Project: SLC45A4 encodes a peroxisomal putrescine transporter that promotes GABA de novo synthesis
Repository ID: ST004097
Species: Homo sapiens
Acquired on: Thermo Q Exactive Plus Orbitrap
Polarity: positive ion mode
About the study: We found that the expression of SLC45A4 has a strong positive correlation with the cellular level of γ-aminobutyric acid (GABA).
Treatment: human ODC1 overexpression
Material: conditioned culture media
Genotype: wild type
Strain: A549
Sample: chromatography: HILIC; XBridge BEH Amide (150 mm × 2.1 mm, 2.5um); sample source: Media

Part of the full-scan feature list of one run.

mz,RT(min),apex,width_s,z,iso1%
242.053,3.85,3.9e4,22,-,-
650.396,3.86,5.3e4,49,-,-
338.108,3.86,5.1e4,31,-,-
174.113,3.86,3.9e4,6,-,-
322.213,3.87,4.2e4,67,-,-
203.995,3.87,5.2e4,35,-,-
496.304,3.87,4.1e4,8,-,-
239.978,3.88,7.1e4,23,-,-
593.938,3.88,1.7e5,3,-,-
157.974,3.88,1.7e5,39,-,-
573.912,3.88,1.5e5,5,-,-
256.014,3.88,1.4e5,10,-,-
577.872,3.88,1.4e5,5,-,-
512.895,3.88,1.3e5,4,-,-
495.868,3.88,1.3e5,4,-,-
556.886,3.88,1.1e5,3,-,-
574.913,3.88,1.1e5,4,-,-
668.822,3.88,1.1e5,4,-,-
586.964,3.88,1.0e5,4,-,-
617.887,3.88,1.0e5,4,-,-
657.944,3.88,1.0e5,5,-,-
159.970,3.88,7.6e4,34,-,-
533.888,3.88,7.3e4,5,-,-
181.015,3.88,6.9e4,36,-,-
616.918,3.88,6.6e4,4,-,-
564.890,3.88,6.4e4,4,-,-
591.938,3.88,4.7e4,4,-,-
242.023,3.88,4.2e4,25,-,-
195.186,3.88,4.0e4,2,-,-
595.914,3.89,1.9e5,5,1,53
567.942,3.89,1.7e5,4,-,-
478.861,3.89,1.5e5,6,-,-
685.848,3.89,6.7e4,3,-,-
198.185,3.89,4.6e4,15,-,-
523.863,3.89,4.1e4,4,-,-
482.406,3.89,3.9e4,14,-,-
304.903,3.89,3.8e4,3,-,-
240.028,3.90,1.2e5,20,-,-
227.991,3.90,5.9e4,24,-,-
341.252,3.90,4.2e4,82,-,-
460.312,3.90,3.8e4,4,-,-
553.894,3.91,4.5e4,5,-,-
184.057,3.91,4.4e4,16,-,-
202.001,3.92,8.8e4,37,-,-
204.994,3.92,6.5e4,35,-,-
146.980,3.92,6.1e4,146,-,-
268.176,3.92,4.0e4,6,-,-
158.097,3.92,3.9e4,36,-,-
205.143,3.92,3.8e4,3,-,-
207.124,3.92,3.7e4,21,-,-
141.983,3.93,8.3e4,41,-,-
180.978,3.93,6.0e4,23,-,-
140.068,3.93,4.6e4,31,-,-
280.954,3.93,4.2e4,17,-,-
115.062,3.95,1.5e5,5,-,-
302.196,3.95,5.3e4,10,-,-
176.997,3.95,1.2e5,38,-,-
242.100,3.95,5.6e4,60,-,-
88.040,3.95,3.8e4,17,-,-
201.997,3.96,4.1e4,22,-,-
116.046,3.96,4.7e4,24,-,-
216.028,3.98,4.4e4,4,-,-
555.890,3.99,1.7e5,3,-,-
685.848,3.99,4.8e4,2,-,-
616.942,3.99,4.3e4,6,-,-
392.288,3.99,4.0e4,8,-,-
504.338,3.99,3.8e4,4,-,-
176.066,3.99,3.7e4,5,-,-
121.065,4.00,3.9e4,35,-,-
89.048,4.00,8.0e4,9,-,-
401.207,4.01,1.3e5,8,-,-
335.181,4.01,6.5e4,21,-,-
378.129,4.01,4.0e4,10,-,-
134.106,4.02,6.2e4,13,-,-
176.139,4.02,2.1e5,6,-,-
203.223,4.03,4.1e4,16,-,-
94.066,4.03,4.0e4,14,-,-
120.104,4.04,5.3e4,3,-,-
584.858,4.04,3.9e4,10,-,-
205.033,4.05,3.7e4,6,-,-
133.099,4.05,6.1e4,14,-,-
119.086,4.05,4.6e4,175,-,-
282.118,4.06,3.8e4,8,-,-
121.125,4.08,5.5e4,6,-,-
363.118,4.09,5.1e4,12,-,-
172.097,4.09,3.9e4,21,-,-
492.317,4.10,9.0e4,10,-,-
120.056,4.10,5.0e4,217,-,-
606.871,4.10,4.0e4,3,-,-
672.409,4.10,3.9e4,3,-,-
222.113,4.11,4.4e4,25,-,-
599.914,4.11,4.3e4,8,-,-
209.138,4.11,4.0e4,29,-,-
250.165,4.16,5.0e4,9,-,-
264.144,4.16,4.5e4,109,-,-
437.291,4.16,4.3e4,10,-,-
234.170,4.16,4.3e4,11,-,-
249.073,4.18,5.4e4,16,-,-
322.186,4.18,4.6e4,23,-,-
227.175,4.18,3.7e4,6,-,-
415.278,4.19,3.9e4,8,-,-
252.181,4.19,3.8e4,5,-,-
406.280,4.21,1.8e5,38,1,25
75.100,4.21,4.9e4,191,-,-
393.266,4.21,4.5e4,36,-,-
324.275,4.21,4.2e4,7,-,-
643.928,4.21,1.4e5,4,-,-
581.897,4.21,1.3e5,6,-,-
657.944,4.21,1.2e5,4,-,-
562.895,4.21,1.2e5,5,-,-
581.917,4.21,1.1e5,6,-,-
574.942,4.21,9.7e4,4,-,-
521.867,4.21,9.4e4,4,-,-
629.912,4.21,7.8e4,7,-,-
524.881,4.21,6.3e4,5,-,-
573.912,4.21,6.2e4,4,-,-
527.876,4.21,6.1e4,9,-,-
596.937,4.21,5.8e4,4,-,-
512.895,4.21,5.8e4,3,-,-
593.939,4.21,5.2e4,3,-,-
388.212,4.21,5.2e4,8,-,-
586.963,4.21,4.9e4,4,-,-
616.941,4.21,4.9e4,3,-,-
613.945,4.21,4.5e4,3,-,-
323.197,4.21,4.3e4,13,-,-
291.253,4.21,4.1e4,16,-,-
446.260,4.22,4.2e4,16,-,-
619.882,4.22,4.2e4,3,-,-
504.338,4.22,3.8e4,6,-,-
598.927,4.23,6.8e4,18,-,-
524.863,4.23,6.0e4,6,-,-
567.903,4.23,5.4e4,5,-,-
158.097,4.24,4.5e4,9,-,-
180.095,4.24,4.0e4,26,-,-
121.040,4.24,4.9e4,62,-,-
100.051,4.25,6.1e4,15,-,-
84.056,4.25,4.5e4,43,-,-
141.102,4.25,4.5e4,34,-,-
96.056,4.25,3.8e4,32,-,-
157.083,4.25,4.3e4,16,-,-
148.114,4.26,1.2e5,6,-,-
166.098,4.26,5.6e4,125,-,-
213.160,4.26,4.0e4,21,-,-
539.898,4.26,4.0e4,4,-,-
185.129,4.26,4.9e4,44,-,-
204.102,4.26,4.4e4,33,-,-
267.172,4.26,3.9e4,20,-,-
366.139,4.27,1.1e5,23,-,-
224.149,4.27,4.4e4,200,-,-
105.104,4.27,1.7e5,6,-,-
392.264,4.27,1.1e5,37,-,-
127.062,4.27,4.0e4,6,-,-
302.196,4.27,3.8e4,15,-,-
105.114,4.28,1.1e5,6,-,-
262.113,4.28,6.9e4,21,-,-
293.196,4.28,5.2e4,104,-,-
496.304,4.28,4.9e4,66,-,-
300.113,4.28,4.9e4,20,-,-
200.201,4.28,4.8e4,43,-,-
131.057,4.28,4.3e4,21,-,-
437.291,4.28,3.9e4,7,-,-
117.066,4.28,3.9e4,8,-,-
353.117,4.29,1.3e5,18,-,-
106.114,4.29,6.0e4,6,-,-
270.279,4.29,4.9e4,66,-,-
179.118,4.29,4.9e4,68,-,-
104.141,4.29,1.7e5,6,-,-
172.058,4.29,9.7e4,30,-,-
192.123,4.29,7.5e4,15,-,-
141.066,4.29,5.8e4,56,-,-
256.263,4.29,4.4e4,20,-,-
230.175,4.30,3.9e4,4,-,-
128.954,4.30,7.6e4,28,-,-
322.213,4.30,4.3e4,43,-,-
402.234,4.31,7.4e4,24,-,-
106.087,4.31,1.5e5,41,-,-
239.089,4.31,1.1e5,24,-,-
224.186,4.31,6.3e4,114,-,-
93.022,4.32,4.6e4,55,-,-
197.968,4.32,4.5e4,35,-,-
183.077,4.32,4.7e4,42,-,-
259.105,4.34,4.0e4,15,-,-
167.118,4.34,4.8e4,104,-,-
157.170,4.34,4.8e4,68,-,-
587.909,4.35,3.9e4,5,-,-
338.108,4.36,9.9e4,25,-,-
107.071,4.36,6.1e4,284,-,-
168.138,4.36,4.3e4,19,-,-
393.298,4.37,1.3e5,27,-,-
324.275,4.37,3.8e4,5,-,-
317.209,4.38,4.7e4,24,-,-
101.071,4.38,1.9e5,23,-,-
156.102,4.38,4.7e4,34,-,-
90.092,4.39,1.3e5,23,-,-
188.128,4.39,4.6e4,87,-,-
111.067,4.41,7.2e4,31,-,-
156.088,4.41,8.1e4,39,-,-
206.129,4.42,4.7e4,41,-,-
332.183,4.42,4.0e4,10,-,-
358.207,4.42,1.3e5,22,-,-
